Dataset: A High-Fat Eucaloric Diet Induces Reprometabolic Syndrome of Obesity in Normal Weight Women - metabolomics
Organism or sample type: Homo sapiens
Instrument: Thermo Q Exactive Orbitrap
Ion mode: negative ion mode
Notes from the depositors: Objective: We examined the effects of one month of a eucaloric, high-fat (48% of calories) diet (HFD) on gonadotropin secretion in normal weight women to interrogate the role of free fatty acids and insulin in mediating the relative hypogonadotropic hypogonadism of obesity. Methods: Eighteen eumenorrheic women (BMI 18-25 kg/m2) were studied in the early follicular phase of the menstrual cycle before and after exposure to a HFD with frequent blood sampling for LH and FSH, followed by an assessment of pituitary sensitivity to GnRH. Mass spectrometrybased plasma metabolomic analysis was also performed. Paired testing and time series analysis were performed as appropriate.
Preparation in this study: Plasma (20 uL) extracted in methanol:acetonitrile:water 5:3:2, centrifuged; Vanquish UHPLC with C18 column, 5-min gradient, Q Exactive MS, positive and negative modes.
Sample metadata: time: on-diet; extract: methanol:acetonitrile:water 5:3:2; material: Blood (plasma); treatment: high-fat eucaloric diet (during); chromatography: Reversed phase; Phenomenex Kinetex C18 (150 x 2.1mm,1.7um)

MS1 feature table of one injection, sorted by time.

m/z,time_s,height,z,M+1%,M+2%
270.860,274,1.6e4,-,-,-
99.990,275,1.3e4,-,-,-
128.009,276,1.1e4,-,-,-
126.066,276,9.4e3,-,-,-
131.035,277,1.6e4,-,-,-
172.965,277,1.1e4,-,-,-
370.869,277,1.0e4,-,-,-
150.946,277,8.5e3,-,-,-
133.013,278,1.3e4,-,-,-
276.879,278,1.1e4,-,-,-
183.052,278,1.1e4,-,-,-
160.935,278,9.9e3,-,-,-
83.000,278,1.2e4,-,-,-
94.983,278,1.3e4,-,-,-
86.006,278,9.5e3,-,-,-
81.008,280,9.1e3,-,-,-
210.913,281,1.4e4,-,-,-
172.949,281,1.2e4,-,-,-
131.035,281,1.6e4,-,-,-
293.892,281,1.1e4,-,-,-
172.964,281,1.1e4,-,-,-
140.939,281,9.3e3,-,-,-
145.086,281,9.2e3,-,-,-
169.086,282,8.9e3,-,-,-
139.943,282,8.6e3,-,-,-
131.035,282,1.7e4,-,-,-
83.026,283,1.1e4,-,-,-
172.964,284,1.1e4,-,-,-
80.000,284,9.1e3,-,-,-
81.008,284,8.6e3,-,-,-
189.888,284,8.5e3,-,-,-
131.035,288,1.5e4,-,-,-
124.998,288,1.1e4,-,-,-
137.966,288,9.4e3,-,-,-
83.026,289,1.3e4,-,-,-
117.931,289,1.1e4,-,-,-
143.915,289,9.3e3,-,-,-
172.949,289,1.2e4,-,-,-
135.044,289,9.9e3,-,-,-
125.071,289,9.8e3,-,-,-
131.035,290,1.5e4,-,-,-
150.961,290,1.2e4,-,-,-
214.939,290,9.5e3,-,-,-
176.894,290,9.3e3,-,-,-
114.055,290,9.0e3,-,-,-
150.937,290,1.0e4,-,-,-
160.935,290,1.0e4,-,-,-
115.002,291,1.7e4,-,-,-
210.913,293,9.4e3,-,-,-
168.948,294,9.8e3,-,-,-
117.931,294,9.2e3,-,-,-
129.066,294,8.8e3,-,-,-
174.886,295,1.1e4,-,-,-
142.995,295,9.0e3,-,-,-
164.082,295,8.5e3,-,-,-
110.969,295,9.7e3,-,-,-
181.072,295,9.7e3,-,-,-
131.016,296,9.1e3,-,-,-
150.961,296,9.1e3,-,-,-
276.879,296,9.1e3,-,-,-
270.860,297,8.8e3,-,-,-
